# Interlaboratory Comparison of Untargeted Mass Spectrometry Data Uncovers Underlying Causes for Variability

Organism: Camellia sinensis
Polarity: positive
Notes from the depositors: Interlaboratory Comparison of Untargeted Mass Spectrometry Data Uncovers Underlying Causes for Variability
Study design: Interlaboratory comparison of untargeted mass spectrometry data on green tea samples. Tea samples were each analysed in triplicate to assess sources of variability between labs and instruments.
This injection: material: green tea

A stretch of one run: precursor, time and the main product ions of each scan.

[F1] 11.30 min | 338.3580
69.069 22
71.085 15
81.069 19
83.085 42
85.102 10
95.086 28
97.065 11
97.102 41
100.075 14
109.102 20
111.080 13
111.117 25
114.092 23
121.104 18
123.118 18
125.096 12
125.133 13
128.107 15
135.117 20
137.132 9
142.123 12
149.132 30
156.138 9
163.149 16
177.164 13
191.182 13
205.192 9
254.250 10
256.264 100
257.268 14
281.054 10
298.309 13
303.305 70
304.309 18
321.316 93
322.316 22

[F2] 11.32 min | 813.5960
147.067 8
221.085 20
281.051 33
341.020 11
355.070 95
356.070 24
415.039 10
429.086 11
534.261 20
535.270 100
536.273 32

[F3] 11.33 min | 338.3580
69.071 15
71.085 10
81.071 9
83.086 30
85.101 8
95.086 16
97.102 39
100.077 8
109.103 19
111.082 9
111.118 26
114.093 17
121.103 13
123.119 11
125.096 11
125.135 10
128.107 14
135.117 22
142.125 10
149.133 18
156.137 7
163.149 13
170.151 7
177.164 8
184.170 8
198.188 11
247.244 7
256.264 100
257.267 20
281.055 8
282.279 7
298.312 22
303.305 53
304.306 12
321.316 69
322.320 23

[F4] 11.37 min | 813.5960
221.084 21
281.052 34
282.054 8
341.019 10
355.070 100
356.069 26
357.071 13
415.036 10
429.091 12
534.262 19
535.270 87
536.273 35
537.276 7

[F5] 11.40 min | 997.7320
281.050 22
355.070 65
356.070 19
371.102 100
372.102 22
429.089 43
430.093 21
445.121 39
503.107 17

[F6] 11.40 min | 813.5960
147.067 8
221.085 21
281.052 38
282.051 9
341.014 8
355.072 100
356.070 27
357.069 10
415.038 11
429.091 11
503.111 7
534.264 17
535.270 97
536.275 31
537.273 9

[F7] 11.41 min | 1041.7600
1041.627 1
1041.727 100
1041.826 3

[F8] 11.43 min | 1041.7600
1041.630 1
1041.725 100
1041.821 3

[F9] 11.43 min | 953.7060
953.518 1
953.584 1
953.673 100
953.764 3

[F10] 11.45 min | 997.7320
371.100 100

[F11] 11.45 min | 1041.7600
955.679 100

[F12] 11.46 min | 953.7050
953.506 1
953.580 1
953.672 100
953.767 3

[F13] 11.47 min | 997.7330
997.597 1
997.700 100
997.800 2

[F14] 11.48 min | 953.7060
953.496 1
953.572 1
953.674 100
953.773 2

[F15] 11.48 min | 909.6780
909.548 1
909.648 100
909.740 3

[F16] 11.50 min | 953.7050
953.498 1
953.673 100
953.774 2

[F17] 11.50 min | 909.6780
909.546 1
909.647 100
909.744 2

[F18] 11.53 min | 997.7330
281.053 20
355.069 45
356.070 21
371.102 86
372.101 21
373.103 18
429.089 33
430.087 16
445.121 31
446.122 17
911.650 100
912.654 44

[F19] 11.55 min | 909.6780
909.547 1
909.647 100
909.741 2

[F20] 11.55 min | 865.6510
865.526 1
865.621 100
865.717 2
866.020 1

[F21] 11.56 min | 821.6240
821.507 1
821.595 100
821.683 2

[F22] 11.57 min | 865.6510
865.508 4
865.622 100
865.710 3

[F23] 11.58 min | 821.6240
763.487 100

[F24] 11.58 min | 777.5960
184.073 76
313.267 29
473.850 25
493.507 37
517.379 30
551.398 27
690.844 33
695.277 27
695.316 29
695.347 100
719.458 46
721.478 34
734.316 25
743.597 30

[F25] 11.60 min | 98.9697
52.092 90
55.255 77
56.498 58
62.614 55
70.589 53
74.539 100
78.246 51
79.020 98
79.668 53
81.404 82
90.766 52
95.697 51

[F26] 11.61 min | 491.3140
81.033 6
98.984 6
99.077 12
219.051 7
239.240 6
256.881 8
268.138 7
271.150 7
272.855 18
272.903 5
290.832 5
295.106 9
310.794 9
317.179 41
321.041 5
323.226 7
341.287 12
341.305 12
344.827 8
349.160 100
349.660 24
352.180 43
352.677 8
368.794 9
369.109 8
370.834 20
383.075 6
390.756 9
408.768 16
409.774 7
410.126 30
410.774 8
411.132 9
412.120 10
412.766 20
474.301 8

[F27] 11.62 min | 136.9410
57.935 2
80.974 17
97.040 2
98.962 100
98.985 88
99.012 1
99.964 1
116.972 4

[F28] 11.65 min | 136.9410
57.936 1
80.974 19
98.962 43
98.985 100
99.967 1

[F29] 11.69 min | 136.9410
80.974 19
98.962 29
98.985 100
99.008 1

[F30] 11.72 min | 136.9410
80.974 23
98.962 31
98.985 100
116.971 1

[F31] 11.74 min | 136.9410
80.974 21
96.962 1
98.962 38
98.985 100

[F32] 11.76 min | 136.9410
57.934 1
80.973 19
98.962 32
98.985 100
121.029 1
122.037 1

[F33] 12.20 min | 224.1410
58.067 2
79.054 8
91.055 3
93.070 27
97.947 1
97.968 7
99.972 1
101.951 3
113.967 2
119.051 2
121.066 29
122.068 1
137.974 1
138.971 1
139.964 1
140.987 1
141.954 2
141.964 2
144.989 1
145.931 1
147.901 1
149.899 1
153.913 2
165.055 100
165.914 7
166.060 10
167.069 3
167.912 10
168.953 3
169.903 4
173.931 1
182.961 2
183.919 1
183.951 1
185.901 4

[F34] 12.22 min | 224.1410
58.065 4
60.080 2
77.038 1
79.055 8
91.055 4
93.070 33
94.073 2
97.969 11
99.969 2
101.947 3
113.965 2
119.050 5
120.054 2
121.065 23
122.069 4
136.928 2
137.961 4
140.954 1
141.959 1
145.928 1
153.911 3
158.968 1
165.056 100
165.912 4
166.059 8
167.913 18
167.961 1
168.948 2
169.905 2
182.964 2
185.903 1
185.929 2
190.931 2

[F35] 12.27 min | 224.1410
58.065 3
60.080 3
79.055 8
91.056 3
93.070 31
97.969 19
100.110 1
100.933 1
101.950 5
113.961 2
119.050 3
120.052 2
121.066 29
122.071 2
136.931 1
137.962 2
138.971 1
140.953 1
141.960 9
142.956 1
145.930 3
153.910 4
165.056 100
165.908 3
166.060 11
167.913 13
168.950 2
185.904 2

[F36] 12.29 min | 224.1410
58.065 4
60.079 2
79.054 10
91.053 5
93.070 37
94.073 4
96.935 1
97.969 10
101.949 6
113.963 2
119.045 3
121.065 37
122.068 3
137.963 2
138.974 1
139.982 2
141.936 1
141.960 6
143.950 2
144.917 1
145.932 1
149.905 3
153.908 1
165.055 100
165.082 2
165.911 6
166.059 8
167.912 12
168.900 1
168.948 2
169.904 2
172.915 2
182.960 2
183.968 1
190.935 2
205.909 1

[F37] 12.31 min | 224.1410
56.934 2
58.064 4
60.079 4
79.054 12
91.055 3
93.071 30
94.073 2
97.970 13
100.933 2
101.950 6
113.967 2
119.049 4
120.054 2
121.065 34
122.070 4
136.934 2
137.965 2
138.967 2
141.942 3
141.962 6
143.957 3
149.900 2
149.909 1
153.915 4
165.055 100
165.914 4
166.059 10
167.914 9
169.907 2
190.936 1

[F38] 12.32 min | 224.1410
58.065 3
60.081 3
77.039 1
79.054 7
91.054 2
93.070 33
94.074 2
97.970 11
100.933 1
101.951 1
113.962 3
119.052 5
120.052 2
121.066 33
122.068 3
137.965 3
138.969 3
139.978 2
141.960 6
145.933 1
149.901 3
153.909 2
165.055 100
165.090 1
165.907 3
166.060 8
167.911 11
168.946 3
169.908 2
182.965 2
185.903 4
185.921 1
190.934 3

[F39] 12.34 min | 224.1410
58.066 4
60.081 3
79.054 9
91.055 2
93.070 31
94.072 2
97.969 10
101.950 6
102.922 2
103.056 2
119.050 2
121.065 32
122.069 2
136.932 2
137.962 1
138.972 1
140.956 1
141.938 2
141.959 3
142.934 1
142.965 2
153.912 2
165.056 100
165.912 4
166.059 9
167.061 2
167.915 8
168.951 1
169.908 2
179.117 1
182.962 2
190.937 2
205.905 1

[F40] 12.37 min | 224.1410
58.065 3
60.083 2
77.036 2
79.053 8
91.055 2
92.057 1
93.070 26
94.073 3
97.969 8
99.972 2
101.949 2
113.966 2
114.946 2
119.052 5
121.065 29
122.070 3
136.933 1
137.965 3
141.935 2
141.958 5
142.975 1
149.904 3
153.911 3
165.055 100
165.912 4
166.060 7
167.913 12
168.950 2
169.906 2
172.868 1
179.126 2
185.900 2
186.959 1
190.936 3
